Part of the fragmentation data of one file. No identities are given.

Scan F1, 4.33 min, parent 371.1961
- 371.1964,"100"

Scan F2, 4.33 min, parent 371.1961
- 133.0845,"6"
- 140.9590,"7"
- 141.0242,"5"
- 160.0717,"19"
- 166.0896,"8"
- 186.1152,"4"
- 188.0669,"15"
- 196.0723,"12"
- 209.1059,"7"
- 211.0734,"14"
- 217.0835,"20"
- 219.0981,"5"
- 221.1140,"8"
- 233.0891,"13"
- 238.0784,"4"
- 263.1190,"7"
- 276.1176,"10"
- 371.1961,"100"

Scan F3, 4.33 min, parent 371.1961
- 101.0268,"5"
- 110.0973,"25"
- 117.0651,"26"
- 132.0476,"18"
- 135.0650,"21"
- 144.0848,"16"
- 160.0714,"14"
- 182.0946,"24"
- 218.0823,"22"
- 222.1177,"10"
- 242.2929,"13"
- 246.1208,"15"
- 254.1199,"7"
- 264.0971,"10"
- 371.2002,"100"

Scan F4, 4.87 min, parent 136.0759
- 102.1280,"100"
- 103.1311,"8"
- 128.9506,"2"

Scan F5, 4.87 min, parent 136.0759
- 109.0818,"8"
- 111.0174,"37"
- 127.9094,"10"
- 136.0765,"100"

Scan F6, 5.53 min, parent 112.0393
- 102.1284,"100"
- 103.1313,"7"

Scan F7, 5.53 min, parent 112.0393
- 104.9845,"8"
- 112.0397,"100"

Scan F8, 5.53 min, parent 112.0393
- 111.1185,"27"
- 111.9641,"35"
- 112.0361,"100"

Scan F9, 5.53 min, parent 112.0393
- 111.0804,"100"
- 111.1156,"17"
- 112.0388,"97"
- 112.0702,"16"

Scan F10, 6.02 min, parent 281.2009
- 281.2011,"100"

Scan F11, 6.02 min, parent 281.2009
- 105.0703,"7"
- 107.0814,"10"
- 111.0970,"2"
- 122.0924,"5"
- 130.0655,"6"
- 131.0742,"2"
- 136.1041,"3"
- 138.1317,"2"
- 144.0805,"7"
- 156.0770,"6"
- 160.0895,"2"
- 161.0920,"7"
- 169.0697,"13"
- 183.0614,"3"
- 194.0842,"7"
- 206.0934,"5"
- 222.1311,"4"
- 233.1153,"7"
- 235.8191,"8"
- 253.1074,"5"
- 253.1619,"7"
- 253.1973,"4"
- 281.1975,"100"

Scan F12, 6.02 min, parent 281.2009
- 110.0954,"6"
- 111.0977,"8"
- 130.0672,"4"
- 136.1077,"10"
- 138.1272,"6"
- 156.0822,"10"
- 158.0997,"2"
- 192.0753,"6"
- 199.1249,"5"
- 210.1241,"5"
- 211.1269,"10"
- 212.1091,"9"
- 224.2472,"5"
- 238.1251,"2"
- 249.9874,"3"
- 253.1692,"17"
- 265.1735,"5"
- 266.1789,"4"
- 281.2036,"100"
